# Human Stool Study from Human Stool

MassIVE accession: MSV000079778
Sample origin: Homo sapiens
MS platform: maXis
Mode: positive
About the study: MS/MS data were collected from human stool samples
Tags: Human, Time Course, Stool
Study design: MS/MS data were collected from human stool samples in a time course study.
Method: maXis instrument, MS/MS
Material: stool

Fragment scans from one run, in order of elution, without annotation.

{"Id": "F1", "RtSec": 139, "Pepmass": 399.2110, "data": [[399.213,100.0],[397.176,9.1],[384.262,13.8],[299.159,22.4],[288.200,10.0],[271.177,10.5],[262.102,8.5],[255.025,9.4],[239.142,11.6],[225.170,13.1],[206.119,8.7],[201.116,9.3],[198.087,8.4],[198.048,8.1],[187.109,9.4],[186.116,9.8],[165.047,8.1],[155.071,12.3],[146.061,8.1],[136.074,16.8],[129.101,22.3],[115.086,11.3]]}

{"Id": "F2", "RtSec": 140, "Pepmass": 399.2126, "data": [[399.214,100.0],[397.198,5.6],[384.266,5.8],[299.164,7.0],[288.203,7.6],[281.153,6.6],[237.122,5.0],[234.114,4.5],[225.171,9.7],[208.145,4.4],[208.097,5.8],[188.150,4.6],[177.103,4.5],[175.123,4.6],[164.107,4.3],[163.080,4.9],[140.083,5.8],[140.066,4.3],[136.077,5.4],[134.062,4.6],[129.101,4.7],[120.081,4.3]]}

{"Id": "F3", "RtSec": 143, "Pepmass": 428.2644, "data": [[428.260,12.9],[426.217,19.7],[411.240,26.1],[411.184,13.0],[303.177,13.2],[263.143,13.1],[232.107,12.9],[229.160,14.8],[215.138,14.6],[211.129,12.7],[192.102,13.6],[185.165,12.4],[182.120,18.0],[157.135,13.8],[152.073,13.5],[136.073,13.9],[128.071,17.4],[124.090,14.8],[122.094,12.5],[122.071,100.0],[113.075,14.5],[101.063,12.5]]}

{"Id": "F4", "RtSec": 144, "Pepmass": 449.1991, "data": [[449.200,100.0],[415.181,8.6],[312.112,8.7],[305.098,10.3],[288.121,11.2],[276.125,10.3],[274.115,10.0],[257.009,9.5],[254.114,8.5],[250.106,8.4],[245.109,9.7],[237.122,8.7],[237.078,11.2],[215.141,9.3],[213.073,12.1],[186.090,9.5],[136.074,11.4],[130.053,9.4],[129.101,9.3],[120.081,9.8],[114.056,9.0],[110.093,11.9]]}

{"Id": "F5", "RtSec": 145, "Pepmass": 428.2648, "data": [[428.263,10.0],[411.243,15.4],[307.201,13.5],[286.154,14.0],[284.120,9.2],[283.156,10.2],[265.128,11.0],[250.078,9.0],[225.126,11.6],[219.128,8.3],[217.122,9.1],[215.137,12.8],[194.116,8.3],[192.075,10.1],[185.167,9.1],[183.114,8.3],[182.116,19.8],[164.110,10.2],[157.132,11.2],[136.074,14.1],[123.072,11.6],[122.071,100.0]]}

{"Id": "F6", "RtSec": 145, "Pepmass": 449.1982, "data": [[449.196,100.0],[430.162,12.4],[334.150,12.9],[306.185,14.8],[267.106,11.7],[247.106,12.9],[245.128,11.8],[214.073,11.9],[213.077,14.4],[203.103,12.3],[198.083,13.4],[196.095,14.6],[191.060,13.8],[189.074,15.6],[187.105,13.2],[187.084,26.5],[178.086,12.4],[177.090,12.7],[173.124,21.5],[136.077,26.9],[129.101,12.0],[126.055,23.3]]}

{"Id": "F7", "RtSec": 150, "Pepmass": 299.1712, "data": [[299.172,100.0],[297.177,16.7],[253.163,7.3],[222.111,10.4],[201.102,8.5],[199.125,6.4],[197.132,10.0],[182.088,10.7],[176.061,8.9],[171.113,9.7],[162.093,8.0],[154.098,8.9],[153.102,10.9],[143.117,12.1],[136.076,11.9],[130.084,11.7],[129.103,12.6],[127.086,9.0],[120.081,9.2],[110.070,13.7],[101.058,7.3],[97.078,7.6]]}

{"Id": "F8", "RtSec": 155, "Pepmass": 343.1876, "data": [[343.187,100.0],[341.167,6.8],[325.179,6.6],[301.176,8.8],[295.102,7.1],[224.092,14.4],[216.120,6.5],[187.109,9.4],[183.113,7.0],[177.105,6.4],[170.083,7.2],[166.088,7.0],[162.090,10.5],[159.094,7.6],[156.105,9.1],[155.117,12.4],[152.071,8.7],[137.084,11.4],[136.073,9.0],[129.103,12.9],[110.097,6.5],[110.071,7.3]]}

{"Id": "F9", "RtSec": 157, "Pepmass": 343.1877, "data": [[343.186,100.0],[326.089,17.4],[269.159,13.7],[260.138,14.7],[241.119,16.6],[233.146,16.4],[212.099,15.2],[210.122,15.6],[208.098,14.4],[187.107,15.1],[186.089,19.3],[183.147,17.0],[176.056,16.2],[172.071,16.9],[164.067,14.6],[157.060,19.1],[156.103,19.6],[156.079,16.0],[133.032,14.1],[129.103,23.2],[110.069,34.7],[101.059,24.5]]}

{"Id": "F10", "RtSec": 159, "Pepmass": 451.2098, "data": [[451.207,100.0],[449.190,15.9],[431.190,8.4],[351.158,10.5],[303.134,11.9],[301.128,9.8],[277.121,9.0],[273.126,11.2],[245.130,9.6],[236.091,8.1],[231.112,10.9],[222.076,9.0],[215.141,8.6],[197.133,8.7],[190.092,10.9],[183.086,8.3],[150.057,14.7],[141.099,11.8],[136.077,20.2],[130.086,10.8],[129.102,10.7],[128.070,10.7]]}

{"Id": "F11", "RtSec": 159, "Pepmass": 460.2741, "data": [[417.169,31.6],[338.150,37.3],[311.146,32.7],[227.109,42.4],[225.086,35.3],[201.121,67.5],[187.146,56.0],[187.108,55.8],[185.127,45.6],[183.078,36.9],[173.124,33.4],[171.114,39.4],[161.088,39.4],[160.112,34.6],[159.111,100.0],[157.132,41.7],[147.079,45.8],[136.075,38.9],[130.061,32.7],[129.102,47.9],[120.082,39.2],[110.067,33.9]]}

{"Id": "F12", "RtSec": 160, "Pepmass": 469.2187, "data": [[469.218,100.0],[467.205,21.3],[451.197,22.6],[325.164,23.9],[321.151,19.6],[279.132,22.0],[275.148,20.2],[274.121,19.6],[251.113,18.6],[245.114,18.6],[244.098,19.8],[229.158,19.3],[213.090,19.0],[201.058,21.2],[170.103,19.9],[157.131,20.7],[156.077,19.1],[152.069,21.5],[136.077,34.4],[129.103,18.5],[120.077,21.0],[110.071,32.7]]}

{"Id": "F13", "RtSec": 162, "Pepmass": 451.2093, "data": [[451.209,100.0],[449.196,20.6],[407.221,10.8],[351.152,14.0],[323.162,11.7],[300.130,12.5],[276.126,13.0],[273.124,10.0],[233.079,10.6],[214.096,11.9],[210.103,11.2],[199.114,10.3],[162.075,14.9],[159.080,10.1],[157.105,11.4],[155.114,10.5],[144.104,11.6],[141.071,10.2],[136.076,15.9],[130.084,10.6],[129.101,23.9],[120.080,26.8]]}

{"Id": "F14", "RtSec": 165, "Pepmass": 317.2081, "data": [[317.212,62.5],[270.112,48.6],[257.131,45.8],[254.176,48.2],[229.092,44.2],[219.114,86.5],[215.026,48.6],[195.093,74.5],[189.105,49.0],[171.094,48.6],[170.113,48.6],[159.114,47.8],[159.093,46.6],[143.117,44.2],[136.075,88.9],[133.032,51.0],[130.088,66.1],[129.102,96.0],[119.061,45.0],[114.066,100.0],[113.107,45.0],[110.070,63.7]]}

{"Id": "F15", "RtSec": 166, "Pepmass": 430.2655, "data": [[411.175,24.7],[288.135,36.2],[281.205,25.7],[277.087,30.0],[258.160,33.1],[252.174,37.5],[229.150,24.9],[215.141,32.9],[203.101,27.6],[203.069,23.9],[201.086,38.7],[200.073,33.7],[199.181,29.0],[195.113,27.8],[186.125,27.1],[173.087,37.7],[171.113,29.8],[157.131,72.9],[155.074,47.7],[143.117,58.7],[136.074,47.1],[129.104,100.0]]}

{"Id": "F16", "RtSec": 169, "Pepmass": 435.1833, "data": [[435.188,100.0],[433.164,13.4],[361.148,20.5],[358.157,14.9],[322.187,19.5],[305.157,13.2],[287.124,14.1],[286.155,14.3],[276.117,15.9],[260.146,12.9],[245.109,25.7],[221.122,15.9],[217.135,13.1],[205.089,15.1],[195.075,20.5],[158.098,16.1],[155.088,13.3],[148.060,13.7],[136.076,17.8],[129.101,24.9],[127.088,13.5],[120.080,24.0]]}

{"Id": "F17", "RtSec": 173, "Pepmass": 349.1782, "data": [[349.180,100.0],[347.124,9.4],[304.114,9.4],[254.082,9.4],[249.125,13.8],[232.117,17.7],[231.113,70.6],[223.161,10.6],[206.090,10.2],[204.109,9.3],[203.122,14.8],[191.086,12.7],[188.069,9.7],[184.045,10.2],[183.112,10.7],[173.129,9.5],[158.098,20.3],[136.076,15.6],[131.060,9.6],[122.094,8.6],[120.080,26.1],[119.049,10.3]]}

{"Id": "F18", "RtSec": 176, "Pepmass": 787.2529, "data": [[787.247,58.1],[784.331,7.0],[744.245,6.9],[659.231,22.4],[658.226,38.8],[657.227,100.0],[639.219,15.7],[597.229,8.4],[578.266,9.6],[577.261,22.8],[477.174,7.1],[460.263,7.0],[457.102,7.9],[445.212,13.9],[397.151,7.8],[385.160,8.1],[366.179,7.6],[287.135,6.9],[244.132,14.0],[224.132,8.9],[173.087,7.9],[156.073,13.3]]}

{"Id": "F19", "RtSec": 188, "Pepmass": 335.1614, "data": [[335.161,98.6],[333.179,5.0],[236.112,11.6],[235.109,100.0],[199.094,6.4],[135.057,22.2],[129.103,4.7],[120.081,4.3],[101.059,4.6]]}

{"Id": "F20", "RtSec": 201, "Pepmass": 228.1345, "data": [[200.089,6.9],[199.087,49.8],[182.076,8.5],[181.076,100.0],[179.057,4.2],[172.078,4.6],[155.066,9.9],[154.066,43.7],[145.065,5.3],[127.057,4.9],[126.051,6.3]]}

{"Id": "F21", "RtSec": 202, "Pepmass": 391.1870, "data": [[391.186,100.0],[389.212,4.0],[389.180,4.1],[291.133,13.1],[275.132,4.3],[274.127,7.4],[273.124,65.7],[247.135,4.3],[245.128,8.8],[235.147,4.9],[227.117,4.8],[226.154,5.0],[205.097,4.7],[180.104,6.5],[173.072,8.4],[156.079,3.8],[136.075,33.3],[129.102,12.4],[128.106,4.3],[120.080,10.5],[110.071,4.9],[101.062,4.3]]}

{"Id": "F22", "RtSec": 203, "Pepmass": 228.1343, "data": [[200.089,6.2],[199.086,45.1],[187.184,5.0],[182.077,8.5],[181.075,100.0],[180.101,5.1],[180.068,6.1],[173.041,4.9],[172.027,5.1],[168.078,5.3],[155.064,10.1],[154.065,56.9],[152.079,8.0],[145.095,5.2],[140.079,5.2],[128.056,6.1],[126.054,6.3],[120.078,4.6],[110.071,7.8],[108.044,6.7],[94.066,4.5],[78.035,5.5]]}

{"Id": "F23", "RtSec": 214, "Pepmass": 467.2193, "data": [[467.226,38.6],[465.200,46.7],[431.194,34.6],[404.183,38.9],[341.174,35.4],[340.197,43.4],[339.194,37.6],[281.149,35.9],[251.157,36.6],[216.077,36.1],[210.114,51.0],[206.114,36.4],[201.124,35.9],[185.127,42.9],[168.066,38.9],[136.075,70.0],[130.087,39.6],[129.103,61.9],[127.022,34.6],[120.081,100.0],[116.070,34.8],[110.072,33.8]]}

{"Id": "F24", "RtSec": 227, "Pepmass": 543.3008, "data": [[541.264,55.5],[344.186,47.3],[298.152,39.4],[245.112,39.4],[237.123,40.7],[229.155,100.0],[217.118,55.5],[217.087,43.3],[215.141,56.5],[214.122,54.2],[213.159,60.5],[201.122,61.1],[199.183,48.1],[193.096,51.7],[187.143,41.2],[180.102,42.7],[157.133,50.6],[139.039,46.8],[136.077,44.5],[130.050,44.8],[122.060,40.7],[120.081,65.6]]}

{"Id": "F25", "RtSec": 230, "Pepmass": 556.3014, "data": [[383.218,8.6],[279.134,16.8],[247.113,11.9],[243.132,17.5],[231.096,11.5],[229.155,17.9],[229.114,12.5],[216.143,20.0],[215.139,100.0],[213.158,13.3],[213.087,8.8],[199.178,11.0],[199.106,11.4],[187.073,8.6],[185.165,14.5],[183.154,8.7],[171.115,12.9],[159.095,14.9],[136.078,17.8],[129.102,12.1],[120.079,19.5],[102.054,9.6]]}

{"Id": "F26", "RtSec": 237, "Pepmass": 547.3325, "data": [[545.273,33.3],[279.137,38.0],[268.139,33.8],[265.120,38.7],[258.122,31.3],[242.089,50.5],[230.131,37.4],[226.112,36.9],[226.085,33.1],[223.071,32.9],[205.100,47.7],[187.085,43.8],[180.103,55.9],[177.113,64.9],[171.112,47.7],[159.091,48.1],[156.073,35.1],[136.073,55.7],[133.086,100.0],[129.103,47.4],[120.080,63.3],[110.071,49.7]]}

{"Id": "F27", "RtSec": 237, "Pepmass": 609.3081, "data": [[609.310,100.0],[305.186,13.6],[301.154,11.0],[293.099,11.0],[292.097,99.1],[276.119,20.4],[274.104,23.7],[270.108,12.3],[256.090,12.6],[249.118,14.4],[247.145,13.3],[245.117,12.3],[235.111,13.6],[233.166,13.9],[215.141,13.3],[197.129,14.0],[180.102,19.2],[177.099,13.6],[168.102,13.1],[159.087,12.8],[152.073,11.7],[120.080,19.3]]}

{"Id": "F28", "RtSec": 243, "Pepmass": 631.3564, "data": [[629.317,100.0],[489.202,32.8],[452.177,37.2],[304.140,35.4],[245.112,34.1],[215.140,35.6],[202.091,42.2],[180.104,48.6],[173.087,52.7],[159.111,34.6],[159.090,85.7],[157.097,34.6],[155.072,74.0],[143.123,35.1],[136.078,59.5],[136.042,34.4],[133.086,80.9],[129.101,54.0],[120.082,60.8],[116.070,40.5],[113.063,46.3],[110.071,92.1]]}

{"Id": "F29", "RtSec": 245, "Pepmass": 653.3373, "data": [[653.338,100.0],[443.198,13.9],[358.184,14.8],[350.143,15.1],[344.139,13.9],[303.140,14.9],[284.121,16.7],[283.168,14.7],[265.111,15.7],[263.139,23.5],[245.119,13.6],[229.156,15.1],[228.137,16.1],[216.101,15.0],[186.126,14.0],[182.085,15.2],[180.104,26.1],[159.094,13.9],[136.077,30.4],[130.088,14.1],[129.102,17.8],[120.082,27.6]]}

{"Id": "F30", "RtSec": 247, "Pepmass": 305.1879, "data": [[303.310,7.6],[256.108,4.5],[240.128,4.7],[231.117,6.8],[229.133,5.2],[217.109,4.8],[208.120,4.6],[204.100,5.6],[188.114,4.9],[181.108,13.6],[180.103,100.0],[164.070,5.3],[162.103,5.2],[147.101,4.9],[138.093,19.2],[136.111,6.8],[121.088,11.9],[120.082,19.1],[110.070,7.8],[108.078,5.0],[103.054,4.5],[94.064,4.8]]}

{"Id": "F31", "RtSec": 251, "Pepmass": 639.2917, "data": [[639.284,44.2],[637.316,13.3],[619.272,8.5],[454.232,12.4],[452.217,9.8],[336.141,32.6],[335.138,100.0],[315.134,24.7],[313.160,9.3],[301.127,11.5],[298.207,9.9],[231.108,9.7],[223.107,9.7],[199.106,8.9],[187.107,9.8],[185.163,11.8],[181.103,12.9],[180.102,15.7],[166.088,14.9],[164.073,10.6],[159.090,9.3],[136.075,12.7]]}

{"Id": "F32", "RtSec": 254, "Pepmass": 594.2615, "data": [[594.261,92.5],[472.202,14.8],[469.177,36.7],[436.189,15.7],[435.191,44.8],[375.162,14.1],[339.111,17.2],[338.107,54.0],[322.149,17.6],[321.144,34.1],[303.168,15.0],[291.141,14.3],[290.137,100.0],[290.080,16.3],[258.111,33.0],[256.095,62.6],[196.097,14.1],[182.082,27.4],[180.103,82.2],[164.069,21.1],[136.076,24.9],[132.077,58.4]]}

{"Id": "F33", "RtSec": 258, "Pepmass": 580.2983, "data": [[580.302,5.5],[277.123,14.1],[276.120,100.0],[180.103,21.7]]}

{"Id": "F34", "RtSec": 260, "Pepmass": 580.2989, "data": [[580.297,8.1],[277.123,12.7],[276.121,100.0],[258.110,4.4],[180.102,24.5]]}

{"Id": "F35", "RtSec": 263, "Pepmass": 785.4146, "data": [[785.414,100.0],[502.249,2.5],[463.119,2.6],[373.141,2.5],[332.111,2.5],[279.137,2.7],[261.164,3.7],[256.099,2.7],[243.138,3.1],[229.155,3.2],[215.140,3.9],[199.108,3.0],[187.148,2.6],[185.162,2.6],[182.099,2.7],[180.104,10.2],[166.081,3.1],[159.094,2.6],[155.069,4.5],[150.092,2.7],[136.074,2.4],[130.070,3.2]]}

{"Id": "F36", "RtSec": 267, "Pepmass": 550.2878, "data": [[550.288,79.2],[548.311,43.8],[529.303,15.8],[294.134,53.2],[285.131,15.6],[258.109,63.4],[257.135,25.4],[256.128,100.0],[246.105,17.7],[240.096,35.1],[229.154,28.0],[210.112,25.8],[198.088,27.0],[197.112,22.8],[196.109,60.5],[180.102,60.4],[178.098,20.8],[168.076,33.3],[136.075,16.6],[132.078,21.8],[126.093,15.7],[120.080,19.0]]}

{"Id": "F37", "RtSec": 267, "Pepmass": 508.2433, "data": [[506.250,15.5],[446.243,39.4],[378.155,11.7],[318.175,15.6],[307.201,46.7],[306.135,15.3],[267.145,11.2],[249.162,11.7],[249.121,11.4],[247.179,36.7],[202.052,21.2],[183.121,12.7],[182.118,100.0],[180.103,39.0],[174.054,18.9],[166.088,15.9],[164.106,10.8],[161.063,10.7],[157.137,11.9],[136.075,22.8],[120.081,18.8],[110.073,11.8]]}

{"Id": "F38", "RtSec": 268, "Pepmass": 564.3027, "data": [[564.302,100.0],[475.276,13.2],[474.272,32.0],[436.245,25.4],[419.193,13.4],[294.135,37.7],[273.127,15.1],[272.125,85.1],[266.143,16.0],[254.113,39.5],[242.111,16.3],[236.106,17.0],[234.111,10.3],[223.108,29.1],[212.103,24.9],[205.098,13.2],[182.093,30.8],[180.101,21.8],[166.088,12.4],[164.080,14.1],[146.092,41.1],[120.082,12.8]]}

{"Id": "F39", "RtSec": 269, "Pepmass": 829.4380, "data": [[829.440,100.0],[826.411,3.5],[485.238,3.5],[459.201,3.8],[374.122,3.8],[332.080,3.6],[331.082,3.3],[330.164,4.0],[312.192,3.4],[282.137,3.4],[245.181,4.0],[245.140,3.3],[245.114,4.1],[229.121,3.3],[217.114,3.3],[215.139,8.3],[210.109,3.4],[180.103,10.6],[166.086,5.8],[155.070,5.5],[147.111,3.3],[130.083,3.5]]}

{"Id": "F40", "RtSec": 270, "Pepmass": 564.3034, "data": [[564.303,48.7],[486.266,5.3],[475.273,8.2],[474.271,30.8],[335.197,4.3],[273.127,12.0],[272.125,100.0],[255.118,5.7],[254.114,40.5],[242.114,13.4],[236.104,13.3],[224.104,10.1],[213.105,6.1],[212.103,36.7],[194.093,7.0],[182.092,33.2],[180.102,6.5],[178.097,6.6],[170.093,7.6],[168.102,7.7],[165.087,5.5],[164.081,8.1]]}

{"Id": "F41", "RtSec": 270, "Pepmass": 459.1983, "data": [[334.115,7.3],[274.095,30.2],[223.087,7.6],[180.104,8.8],[167.090,16.4],[166.086,100.0],[148.076,4.3],[120.080,4.3],[106.064,4.8]]}

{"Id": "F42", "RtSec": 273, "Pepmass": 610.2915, "data": [[308.111,5.7],[307.116,18.5],[306.113,100.0],[180.103,12.2]]}

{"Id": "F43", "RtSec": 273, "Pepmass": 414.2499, "data": [[414.251,100.0],[412.177,9.2],[396.180,5.5],[395.171,5.0],[394.171,7.0],[344.179,5.5],[294.117,4.4],[290.166,6.4],[289.167,31.0],[289.116,4.6],[277.095,5.0],[231.117,4.5],[180.102,29.6],[168.102,9.3],[166.087,4.5],[150.092,4.4],[143.117,6.4],[135.096,5.1],[134.059,5.4],[123.076,12.7],[122.071,81.6],[120.080,20.5]]}

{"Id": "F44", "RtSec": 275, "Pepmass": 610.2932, "data": [[308.111,4.4],[307.116,11.6],[306.113,100.0],[288.102,4.8],[180.103,13.9]]}

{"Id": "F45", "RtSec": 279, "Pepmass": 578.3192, "data": [[578.320,57.7],[576.302,21.9],[436.166,7.4],[433.209,10.1],[293.193,7.5],[288.145,9.7],[287.144,21.4],[286.140,100.0],[285.128,17.1],[284.125,60.0],[276.109,9.5],[274.142,18.0],[268.132,20.4],[266.118,8.9],[263.137,9.1],[258.111,7.7],[254.114,12.2],[224.103,21.3],[201.120,10.0],[196.109,61.5],[180.102,41.2],[126.092,11.3]]}

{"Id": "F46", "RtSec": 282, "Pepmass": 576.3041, "data": [[576.306,65.1],[433.218,21.3],[415.198,23.7],[285.128,28.4],[284.123,98.5],[272.126,39.1],[267.146,24.0],[266.113,35.3],[261.135,24.5],[254.115,31.1],[229.154,41.2],[224.104,51.0],[212.102,25.6],[196.110,25.1],[180.103,100.0],[177.110,38.5],[168.102,37.7],[161.097,26.6],[156.074,23.0],[155.073,21.3],[133.087,35.5],[111.043,24.6]]}

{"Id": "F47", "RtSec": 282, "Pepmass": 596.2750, "data": [[305.185,4.1],[294.092,5.2],[293.099,14.8],[292.098,100.0],[290.135,8.2],[274.089,4.2],[180.103,18.0]]}

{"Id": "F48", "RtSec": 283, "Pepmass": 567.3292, "data": [[565.286,15.7],[346.151,14.3],[305.184,21.8],[295.190,16.8],[283.180,13.2],[265.136,14.6],[245.166,15.6],[244.120,13.1],[225.117,13.1],[214.091,14.3],[201.125,12.9],[199.094,14.4],[180.102,100.0],[173.127,15.7],[168.103,18.6],[156.109,13.7],[155.070,21.1],[147.043,14.3],[133.086,34.1],[127.037,21.6],[120.083,22.8],[117.076,12.8]]}

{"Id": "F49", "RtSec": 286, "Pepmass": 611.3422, "data": [[611.343,100.0],[609.328,30.0],[608.822,12.1],[608.314,7.9],[591.316,7.1],[487.264,22.5],[486.261,62.3],[484.245,6.4],[471.269,17.5],[470.267,79.1],[469.252,16.2],[468.248,12.6],[467.236,5.7],[466.236,6.9],[346.186,16.6],[345.181,81.7],[344.174,66.2],[343.167,57.1],[306.114,20.6],[181.107,6.3],[180.102,23.1],[166.087,11.3]]}

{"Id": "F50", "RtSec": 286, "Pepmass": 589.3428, "data": [[305.187,30.6],[298.141,50.2],[296.101,22.8],[284.125,26.1],[263.138,27.2],[248.141,27.2],[247.142,21.5],[239.150,22.8],[238.128,26.0],[229.153,21.9],[224.102,21.9],[209.093,22.1],[199.098,30.8],[197.105,30.4],[192.107,21.4],[188.074,22.1],[180.102,100.0],[177.113,71.9],[168.102,23.5],[155.070,46.3],[133.088,82.8],[129.101,27.8]]}

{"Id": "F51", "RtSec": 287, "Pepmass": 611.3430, "data": [[611.340,100.0],[609.327,40.7],[591.314,13.3],[565.304,7.2],[487.264,14.5],[486.259,42.1],[484.240,9.0],[472.271,8.6],[471.270,22.8],[470.266,71.9],[469.257,10.2],[468.248,8.5],[466.235,12.6],[346.183,24.2],[345.181,91.6],[344.173,78.2],[343.167,77.1],[306.112,26.1],[201.122,7.7],[180.103,43.8],[166.088,13.0],[136.075,7.3]]}

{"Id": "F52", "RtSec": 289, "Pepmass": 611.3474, "data": [[611.344,100.0],[488.266,4.3],[487.264,21.9],[486.261,72.3],[472.270,4.3],[471.269,31.2],[470.266,94.3],[346.185,18.8],[345.182,97.1],[344.173,6.1],[343.165,4.5],[306.114,7.3],[180.103,11.5],[166.086,5.4],[142.087,6.3]]}

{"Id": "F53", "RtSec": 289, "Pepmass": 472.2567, "data": [[472.255,12.6],[430.217,9.9],[348.175,25.2],[347.172,100.0],[345.179,6.1],[329.161,7.9],[327.106,5.4],[323.131,5.4],[303.177,6.3],[301.165,9.0],[251.093,9.4],[235.100,6.4],[224.092,15.3],[223.089,33.5],[215.141,5.8],[208.094,8.3],[207.091,26.0],[196.073,8.9],[194.074,13.9],[182.092,17.8],[180.102,18.8],[126.092,5.9]]}

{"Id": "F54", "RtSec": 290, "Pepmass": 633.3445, "data": [[633.340,100.0],[631.332,18.5],[630.831,31.5],[630.333,26.0],[510.202,11.2],[481.267,11.2],[440.232,11.0],[393.208,10.8],[344.175,22.4],[343.168,41.5],[305.159,15.5],[261.131,13.3],[256.166,11.5],[229.126,12.0],[227.102,13.6],[213.125,14.4],[210.109,11.0],[187.111,13.4],[180.102,56.8],[156.075,11.4],[133.085,13.9],[126.093,11.4]]}

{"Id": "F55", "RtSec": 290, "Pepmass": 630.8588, "data": [[526.278,22.0],[481.257,50.7],[437.235,26.3],[393.208,39.5],[349.184,55.6],[347.160,20.4],[306.109,23.0],[305.161,39.1],[261.133,27.7],[247.150,22.8],[244.130,21.4],[229.155,34.4],[215.137,38.5],[210.110,37.5],[199.096,19.4],[180.102,100.0],[177.114,60.8],[166.087,27.0],[155.072,51.0],[146.095,19.7],[133.086,42.4],[130.087,20.3]]}

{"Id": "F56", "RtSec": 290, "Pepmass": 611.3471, "data": [[611.345,81.4],[609.328,7.4],[488.267,4.9],[487.265,21.0],[486.261,70.8],[484.246,4.8],[472.270,7.2],[471.267,33.5],[470.266,100.0],[468.248,4.7],[347.185,4.5],[346.184,20.0],[345.183,91.4],[344.175,7.0],[327.169,5.0],[306.110,7.1],[180.102,17.5],[177.111,4.8],[166.087,10.7],[142.085,6.9],[133.086,5.7],[124.075,5.1]]}

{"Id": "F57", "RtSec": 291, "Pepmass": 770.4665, "data": [[543.329,22.9],[542.317,49.2],[524.309,29.4],[441.275,22.0],[430.332,48.9],[429.235,22.7],[411.226,30.5],[343.204,30.0],[342.202,84.6],[331.212,25.5],[330.203,28.2],[316.151,40.0],[305.185,24.7],[229.155,100.0],[229.118,24.8],[201.122,21.9],[199.182,24.1],[199.107,26.5],[181.051,21.3],[180.103,39.4],[155.070,27.4],[136.075,25.7]]}

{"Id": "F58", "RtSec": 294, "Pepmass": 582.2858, "data": [[305.188,5.4],[278.107,22.4],[276.103,4.8],[181.105,17.1],[180.103,100.0]]}

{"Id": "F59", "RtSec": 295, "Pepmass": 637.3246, "data": [[637.326,36.1],[512.240,13.9],[470.262,6.4],[469.258,17.5],[468.250,5.1],[345.178,24.6],[344.174,100.0],[343.167,38.2],[180.102,4.8]]}

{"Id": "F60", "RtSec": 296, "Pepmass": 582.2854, "data": [[305.188,12.3],[291.144,4.4],[278.107,14.4],[181.106,9.9],[180.102,100.0]]}
